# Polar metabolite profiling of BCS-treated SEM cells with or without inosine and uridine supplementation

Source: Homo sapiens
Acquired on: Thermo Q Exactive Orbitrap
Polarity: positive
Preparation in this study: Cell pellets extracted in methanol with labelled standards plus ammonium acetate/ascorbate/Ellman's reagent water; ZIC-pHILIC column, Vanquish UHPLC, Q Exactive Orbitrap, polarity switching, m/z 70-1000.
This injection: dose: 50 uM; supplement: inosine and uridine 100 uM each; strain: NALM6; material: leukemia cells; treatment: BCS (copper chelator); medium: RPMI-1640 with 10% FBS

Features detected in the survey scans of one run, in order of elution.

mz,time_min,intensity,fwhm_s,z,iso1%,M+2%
136.112,7.37,4.2e5,120,-,-,-
228.054,7.37,1.8e5,32,-,-,-
393.102,7.37,1.3e5,17,-,-,-
445.382,7.39,1.9e5,126,-,-,-
526.431,7.39,1.7e5,24,-,-,-
402.132,7.41,5.5e5,14,-,-,-
201.087,7.41,2.7e5,27,-,-,-
274.091,7.41,2.7e5,25,-,-,-
152.047,7.41,2.0e5,79,-,-,-
280.162,7.41,2.0e5,27,-,-,-
283.175,7.41,1.6e5,7,-,-,-
257.994,7.42,9.3e5,10,-,-,-
312.114,7.42,2.3e5,43,-,-,-
722.507,7.42,2.1e5,23,-,-,-
401.136,7.42,2.0e5,9,-,-,-
123.100,7.44,2.5e5,65,-,-,-
477.080,7.44,1.9e5,24,-,-,-
83.060,7.46,9.3e5,229,-,-,-
98.984,7.46,6.3e5,7,-,-,-
283.109,7.46,5.0e5,22,-,-,-
90.091,7.46,3.2e5,33,-,-,-
294.108,7.46,2.7e5,9,-,-,-
258.075,7.48,4.5e5,14,-,-,-
258.148,7.48,4.1e5,5,-,-,-
296.065,7.48,3.6e5,11,-,-,-
676.062,7.48,2.1e5,15,-,-,-
363.085,7.50,3.5e5,18,-,-,-
457.139,7.50,3.0e5,11,-,-,-
258.083,7.52,9.5e5,17,-,-,-
86.096,7.54,9.3e5,28,-,-,-
310.112,7.54,5.1e5,26,-,-,-
515.213,7.54,4.5e5,15,-,-,-
309.227,7.54,3.6e5,9,-,-,-
70.065,7.54,3.5e5,19,-,-,-
194.118,7.54,3.5e5,37,-,-,-
142.050,7.54,2.9e5,6,-,-,-
81.045,7.54,1.7e5,38,-,-,-
72.055,7.56,9.6e5,9,-,-,-
71.073,7.56,8.3e5,13,-,-,-
446.158,7.56,7.2e5,15,-,-,-
458.122,7.56,5.5e5,16,-,-,-
115.050,7.56,4.6e5,19,-,-,-
71.072,7.56,3.4e5,26,-,-,-
688.111,7.58,6.9e5,14,-,-,-
131.162,7.58,3.8e5,43,-,-,-
290.134,7.58,3.5e5,25,-,-,-
430.127,7.58,3.5e5,21,-,-,-
394.134,7.58,3.4e5,14,-,-,-
79.228,7.58,2.5e5,11,-,-,-
87.079,7.60,9.3e5,18,-,-,-
262.103,7.60,6.3e5,14,-,-,-
166.062,7.60,5.4e5,16,-,-,-
190.130,7.60,3.4e5,18,-,-,-
84.044,7.62,7.8e5,8,-,-,-
658.065,7.62,7.6e5,14,-,-,-
361.086,7.62,7.3e5,28,-,-,-
405.208,7.62,4.9e5,17,-,-,-
194.084,7.62,3.4e5,21,-,-,-
167.081,7.62,2.6e5,18,-,-,-
215.055,7.62,2.5e5,15,-,-,-
79.450,7.62,2.2e5,16,-,-,-
714.063,7.64,9.7e5,11,-,-,-
215.066,7.64,8.5e5,11,-,-,-
441.131,7.64,4.3e5,24,-,-,-
343.164,7.64,3.5e5,22,-,-,-
343.152,7.64,3.2e5,16,-,-,-
339.047,7.64,3.1e5,11,-,-,-
79.006,7.64,2.8e5,16,-,-,-
656.068,7.64,2.8e5,16,-,-,-
123.100,7.64,2.4e5,11,-,-,-
120.101,7.64,2.3e5,8,-,-,-
395.046,7.65,8.5e5,14,-,-,-
78.067,7.65,6.8e5,22,-,-,-
71.073,7.65,6.6e5,11,-,-,-
258.066,7.65,5.6e5,8,-,-,-
236.076,7.65,5.1e5,13,-,-,-
286.113,7.65,3.0e5,11,-,-,-
550.062,7.65,3.0e5,13,-,-,-
156.077,7.67,9.9e5,26,-,-,-
72.055,7.67,9.4e5,11,-,-,-
204.069,7.67,8.6e5,13,-,-,-
293.085,7.67,6.4e5,18,-,-,-
204.044,7.67,5.7e5,18,-,-,-
389.055,7.67,5.3e5,18,-,-,-
164.092,7.67,5.0e5,17,-,-,-
181.037,7.67,5.0e5,14,-,-,-
196.064,7.67,4.7e5,11,-,-,-
428.139,7.67,4.2e5,14,-,-,-
335.091,7.67,3.4e5,19,-,-,-
79.450,7.67,3.3e5,11,-,-,-
415.084,7.67,3.2e5,14,-,-,-
221.113,7.67,2.4e5,6,-,-,-
185.092,7.69,8.8e5,6,-,-,-
450.047,7.69,8.4e5,18,-,-,-
107.065,7.69,7.9e5,14,-,-,-
257.994,7.69,6.6e5,8,-,-,-
554.055,7.69,6.6e5,11,-,-,-
167.045,7.69,6.0e5,16,-,-,-
202.071,7.69,5.0e5,8,-,-,-
119.090,7.69,5.0e5,38,-,-,-
312.092,7.69,4.7e5,13,-,-,-
199.060,7.69,4.3e5,13,-,-,-
552.059,7.69,3.2e5,11,-,-,-
358.071,7.69,3.1e5,14,-,-,-
723.051,7.69,2.9e5,9,-,-,-
204.032,7.69,2.7e5,13,-,-,-
397.043,7.69,2.7e5,10,-,-,-
85.028,7.69,2.7e5,8,-,-,-
443.131,7.69,2.7e5,15,-,-,-
230.046,7.69,2.5e5,6,-,-,-
251.095,7.69,2.4e5,11,-,-,-
190.034,7.71,8.9e5,16,-,-,-
191.066,7.71,7.9e5,18,-,-,-
296.097,7.71,7.4e5,16,-,-,-
225.071,7.71,7.3e5,21,-,-,-
605.062,7.71,5.4e5,14,-,-,-
87.063,7.71,5.3e5,16,-,-,-
344.041,7.71,4.1e5,16,-,-,-
452.044,7.71,3.7e5,9,-,-,-
97.028,7.71,3.6e5,11,-,-,-
505.048,7.71,3.5e5,18,-,-,-
194.066,7.71,2.8e5,6,-,-,-
189.196,7.71,2.7e5,16,-,-,-
426.123,7.71,2.5e5,8,-,-,-
143.034,7.71,2.5e5,13,-,-,-
128.143,7.71,2.4e5,14,-,-,-
373.054,7.71,2.2e5,11,-,-,-
187.126,7.71,2.2e5,26,-,-,-
314.107,7.73,9.9e5,15,-,-,-
707.074,7.73,9.5e5,16,-,-,-
261.060,7.73,9.4e5,10,-,-,-
393.102,7.73,8.4e5,14,-,-,-
283.049,7.73,7.9e5,17,-,-,-
495.062,7.73,7.9e5,15,-,-,-
149.044,7.73,7.8e5,7,-,-,-
275.087,7.73,7.5e5,15,-,-,-
721.053,7.73,7.2e5,14,-,-,-
342.102,7.73,7.0e5,17,-,-,-
156.029,7.73,6.9e5,19,-,-,-
409.076,7.73,6.1e5,9,-,-,-
173.056,7.73,6.0e5,17,-,-,-
660.063,7.73,5.9e5,11,-,-,-
128.034,7.73,5.6e5,10,-,-,-
198.097,7.73,5.5e5,8,-,-,-
609.056,7.73,5.2e5,10,-,-,-
371.041,7.73,5.2e5,24,-,-,-
662.059,7.73,4.8e5,17,-,-,-
141.018,7.73,4.2e5,9,-,-,-
111.008,7.73,4.1e5,11,-,-,-
184.082,7.73,4.1e5,7,-,-,-
231.047,7.73,3.6e5,11,-,-,-
79.228,7.73,3.6e5,10,-,-,-
746.603,7.73,3.4e5,20,-,-,-
337.092,7.73,3.2e5,28,-,-,-
226.092,7.73,2.6e5,9,-,-,-
214.071,7.73,2.5e5,21,-,-,-
113.023,7.73,2.2e5,8,-,-,-
146.045,7.75,8.9e5,13,-,-,-
347.058,7.75,7.2e5,18,-,-,-
323.094,7.75,6.8e5,14,-,-,-
132.105,7.75,6.8e5,26,-,-,-
414.123,7.75,5.4e5,24,-,-,-
144.029,7.75,4.6e5,19,-,-,-
375.091,7.75,4.5e5,21,-,-,-
289.054,7.75,4.4e5,21,-,-,-
243.049,7.75,4.3e5,21,-,-,-
132.119,7.75,4.3e5,10,-,-,-
230.027,7.75,3.8e5,17,-,-,-
607.060,7.75,3.8e5,10,-,-,-
197.044,7.75,3.6e5,13,-,-,-
173.201,7.75,3.5e5,48,-,-,-
444.134,7.75,3.2e5,13,-,-,-
258.062,7.75,3.2e5,9,-,-,-
456.134,7.75,3.0e5,15,-,-,-
275.075,7.75,2.9e5,9,-,-,-
123.091,7.75,2.6e5,18,-,-,-
368.098,7.75,2.5e5,9,-,-,-
559.157,7.75,2.4e5,8,-,-,-
225.048,7.77,6.4e5,11,-,-,-
276.071,7.77,5.4e5,17,-,-,-
386.128,7.77,5.1e5,14,-,-,-
134.083,7.77,3.6e5,6,-,-,-
178.159,7.77,3.5e5,10,-,-,-
430.108,7.77,3.1e5,11,-,-,-
431.147,7.77,3.0e5,13,-,-,-
139.050,7.77,2.9e5,20,-,-,-
335.037,7.77,2.4e5,6,-,-,-
171.040,7.77,2.4e5,10,-,-,-
298.113,7.77,2.2e5,10,-,-,-
368.118,7.77,2.2e5,10,-,-,-
812.613,7.77,2.1e5,11,-,-,-
284.098,7.77,2.0e5,13,-,-,-
294.081,7.79,5.0e5,10,-,-,-
166.071,7.79,4.4e5,15,-,-,-
721.505,7.79,4.4e5,88,-,-,-
239.139,7.79,4.3e5,106,-,-,-
178.123,7.79,3.6e5,16,-,-,-
190.107,7.79,3.3e5,11,-,-,-
321.079,7.79,3.1e5,8,-,-,-
173.044,7.79,2.9e5,16,-,-,-
813.682,7.79,2.8e5,10,1,52,-
426.047,7.79,2.6e5,6,-,-,-
73.789,7.79,2.3e5,9,-,-,-
242.066,7.79,2.2e5,8,-,-,-
209.153,7.79,2.1e5,18,-,-,-
190.071,7.79,2.0e5,9,-,-,-
128.071,7.79,2.0e5,14,-,-,-
790.620,7.79,1.7e5,15,-,-,-
112.087,7.79,1.7e5,10,-,-,-
309.129,7.81,7.8e5,15,-,-,-
280.102,7.81,7.7e5,13,-,-,-
214.032,7.81,5.9e5,18,-,-,-
146.165,7.81,5.6e5,34,-,-,-
72.081,7.81,5.3e5,14,-,-,-
276.195,7.81,4.5e5,107,-,-,-
155.045,7.81,3.5e5,13,-,-,-
258.136,7.81,2.6e5,6,-,-,-
482.095,7.81,2.2e5,8,-,-,-
248.035,7.83,5.0e5,10,-,-,-
228.110,7.83,3.8e5,17,-,-,-
270.148,7.83,3.6e5,24,-,-,-
758.566,7.83,3.1e5,14,-,-,-
227.183,7.83,2.5e5,18,-,-,-
234.077,7.83,2.3e5,9,-,-,-
217.082,7.83,2.2e5,10,-,-,-
203.062,7.83,1.8e5,10,-,-,-
233.113,7.83,1.7e5,9,-,-,-
428.385,7.83,1.5e5,7,-,-,-
158.154,7.85,4.4e5,23,-,-,-
102.128,7.85,3.9e5,15,-,-,-
784.582,7.85,1.9e5,11,-,-,-
129.102,7.85,1.6e5,12,-,-,-
118.065,7.85,1.1e5,8,-,-,-
123.988,7.86,5.1e5,24,-,-,-
345.056,7.86,4.7e5,17,-,-,-
304.161,7.86,2.0e5,8,-,-,-
459.073,7.86,1.8e5,13,-,-,-
159.113,7.86,1.8e5,21,-,-,-
339.107,7.86,1.8e5,6,-,-,-
763.597,7.86,1.7e5,6,-,-,-
352.320,7.88,3.6e5,33,-,-,-
582.989,7.88,2.1e5,16,-,-,-
722.507,7.88,1.8e5,15,-,-,-
81.045,7.88,1.7e5,13,-,-,-
409.089,7.88,1.3e5,14,-,-,-
71.939,7.88,1.3e5,5,-,-,-
114.091,7.90,2.0e5,21,-,-,-
143.995,7.90,1.8e5,9,-,-,-
202.180,7.90,1.6e5,16,-,-,-
774.597,7.90,1.2e5,5,-,-,-
333.064,7.92,8.0e5,24,-,-,-
686.096,7.92,5.5e5,20,-,-,-
542.068,7.92,4.1e5,21,-,-,-
457.303,7.92,3.5e5,20,1,32,-
309.227,7.92,2.6e5,24,-,-,-
316.126,7.92,2.5e5,7,-,-,-
172.152,7.92,2.2e5,26,-,-,-
152.047,7.92,2.1e5,14,-,-,-
104.110,7.92,2.0e5,10,-,-,-
190.050,7.92,1.5e5,14,-,-,-
130.088,7.94,5.5e5,10,-,-,-
154.100,7.94,4.9e5,18,-,-,-
419.081,7.94,4.5e5,36,-,-,-
234.061,7.94,4.2e5,20,-,-,-
188.176,7.94,3.7e5,32,-,-,-
132.102,7.94,3.4e5,52,-,-,-
445.977,7.94,2.8e5,17,-,-,-
147.086,7.94,2.5e5,6,-,-,-
270.102,7.94,2.5e5,18,-,-,-
442.036,7.94,2.4e5,22,-,-,-
151.096,7.94,1.8e5,9,-,-,-
73.790,7.96,5.0e5,17,-,-,-
444.379,7.96,4.3e5,22,1,29,-
354.336,7.96,4.1e5,5,-,-,-
412.389,7.96,3.6e5,6,-,-,-
463.088,7.96,3.2e5,13,-,-,-
229.118,7.96,3.0e5,20,-,-,-
663.452,7.96,2.3e5,25,-,-,-
680.478,7.96,2.1e5,9,-,-,-
526.431,7.96,1.9e5,8,-,-,-
172.133,7.96,1.8e5,21,-,-,-
130.031,7.96,1.6e5,8,-,-,-
240.152,7.96,1.1e5,7,-,-,-
422.338,7.98,1.6e5,10,-,-,-
106.112,7.98,1.1e5,9,-,-,-
71.939,7.98,1.1e5,10,-,-,-
461.358,8.00,8.4e5,16,1,22,-
132.072,8.00,4.7e5,5,-,-,-
205.129,8.00,2.3e5,8,-,-,-
358.367,8.00,1.5e5,7,-,-,-
85.052,8.02,3.9e5,7,-,-,-
169.986,8.02,2.3e5,7,-,-,-
152.032,8.02,2.0e5,6,-,-,-
123.040,8.02,1.8e5,12,-,-,-
211.169,8.02,1.7e5,21,-,-,-
263.002,8.02,1.7e5,7,-,-,-
130.033,8.04,4.6e5,21,-,-,-
130.008,8.04,4.1e5,8,-,-,-
293.145,8.04,3.8e5,8,-,-,-
298.039,8.04,2.7e5,5,-,-,-
380.167,8.04,2.1e5,29,-,-,-
377.166,8.04,1.9e5,17,-,-,-
256.175,8.04,1.4e5,15,-,-,-
460.203,8.06,2.9e5,40,-,-,-
190.118,8.06,2.5e5,18,-,-,-
312.114,8.06,2.4e5,21,-,-,-
789.128,8.06,2.3e5,11,-,-,-
130.073,8.06,2.2e5,9,-,-,-
130.037,8.06,2.2e5,12,-,-,-
482.405,8.06,2.0e5,17,-,-,-
147.094,8.08,2.9e5,18,-,-,-
235.041,8.08,2.6e5,11,-,-,-
570.456,8.08,1.3e5,11,-,-,-
120.044,8.09,2.1e5,9,-,-,-
473.119,8.11,7.5e5,11,-,-,-
220.081,8.11,5.2e5,17,-,-,-
365.071,8.11,5.1e5,16,-,-,-
485.071,8.11,2.9e5,8,-,-,-
281.061,8.11,2.1e5,9,-,-,-
176.103,8.11,2.1e5,17,-,-,-
72.044,8.11,1.3e5,17,-,-,-
143.048,8.13,9.6e5,13,-,-,-
751.093,8.13,9.2e5,9,-,-,-
488.358,8.13,2.7e5,33,-,-,-
130.042,8.15,7.8e5,17,-,-,-
147.067,8.15,7.1e5,23,-,-,-
92.016,8.15,6.8e5,23,-,-,-
552.083,8.15,5.2e5,11,-,-,-
85.052,8.15,4.8e5,24,-,-,-
876.107,8.15,4.4e5,10,-,-,-
775.071,8.15,4.0e5,21,-,-,-
507.126,8.15,3.6e5,15,-,-,-
378.046,8.15,3.2e5,9,-,-,-
80.964,8.15,2.6e5,10,-,-,-
164.143,8.15,2.1e5,30,-,-,-
121.069,8.15,2.0e5,8,-,-,-
125.984,8.17,8.2e5,5,-,-,-
131.055,8.17,7.5e5,19,-,-,-
126.061,8.17,4.8e5,6,-,-,-
149.083,8.17,4.6e5,22,-,-,-
667.133,8.17,4.1e5,16,-,-,-
449.050,8.17,3.0e5,21,-,-,-
420.318,8.17,2.5e5,11,-,-,-
699.575,8.17,2.4e5,6,-,-,-
126.013,8.17,2.4e5,10,-,-,-
301.114,8.19,5.3e5,10,-,-,-
126.059,8.19,5.1e5,16,-,-,-
147.055,8.19,3.7e5,17,-,-,-
387.035,8.19,3.6e5,16,-,-,-
470.076,8.19,2.2e5,18,-,-,-
398.019,8.19,2.0e5,16,-,-,-
84.024,8.19,1.5e5,11,-,-,-
398.032,8.21,8.1e5,22,-,-,-
127.019,8.21,6.1e5,16,-,-,-
266.086,8.21,5.0e5,40,-,-,-
273.018,8.21,4.1e5,21,-,-,-
250.111,8.21,3.1e5,26,-,-,-
130.071,8.21,2.1e5,8,-,-,-
259.092,8.21,1.7e5,11,-,-,-
130.008,8.23,4.0e5,7,-,-,-
147.097,8.23,3.4e5,22,-,-,-
119.085,8.23,2.7e5,32,-,-,-
307.065,8.23,2.6e5,16,-,-,-
340.086,8.23,2.4e5,21,-,-,-
110.029,8.23,2.1e5,6,-,-,-
369.085,8.23,1.9e5,10,-,-,-
774.076,8.25,3.8e5,18,-,-,-
280.102,8.25,3.2e5,24,-,-,-
351.055,8.25,3.1e5,21,-,-,-
204.044,8.25,2.8e5,15,-,-,-
135.080,8.25,2.3e5,10,-,-,-
362.020,8.25,1.5e5,9,-,-,-
450.104,8.27,4.6e5,13,-,-,-
159.029,8.27,4.4e5,19,-,-,-
268.102,8.27,4.2e5,17,-,-,-
322.076,8.27,2.9e5,24,-,-,-
97.028,8.27,2.9e5,31,-,-,-
142.022,8.27,2.5e5,29,-,-,-
94.062,8.27,2.2e5,9,-,-,-
249.060,8.27,1.5e5,8,-,-,-
210.061,8.29,9.4e5,18,-,-,-
143.049,8.29,6.7e5,7,-,-,-
399.012,8.29,5.0e5,15,-,-,-
113.023,8.29,4.5e5,27,-,-,-
147.031,8.29,3.4e5,8,-,-,-
131.162,8.29,2.3e5,11,-,-,-
758.080,8.29,2.2e5,7,-,-,-
349.074,8.29,1.7e5,7,-,-,-
500.054,8.29,1.6e5,11,-,-,-
537.041,8.30,9.5e5,18,1,24,-
368.081,8.30,9.0e5,17,-,-,-
335.081,8.30,8.6e5,14,-,-,-
377.086,8.30,7.9e5,18,-,-,-
245.076,8.30,6.0e5,8,-,-,-
237.006,8.30,5.7e5,15,-,-,-
321.092,8.30,5.6e5,15,-,-,-
190.071,8.30,4.7e5,15,-,-,-
147.026,8.30,4.0e5,14,-,-,-
253.091,8.30,3.1e5,15,-,-,-
335.090,8.30,2.3e5,16,-,-,-
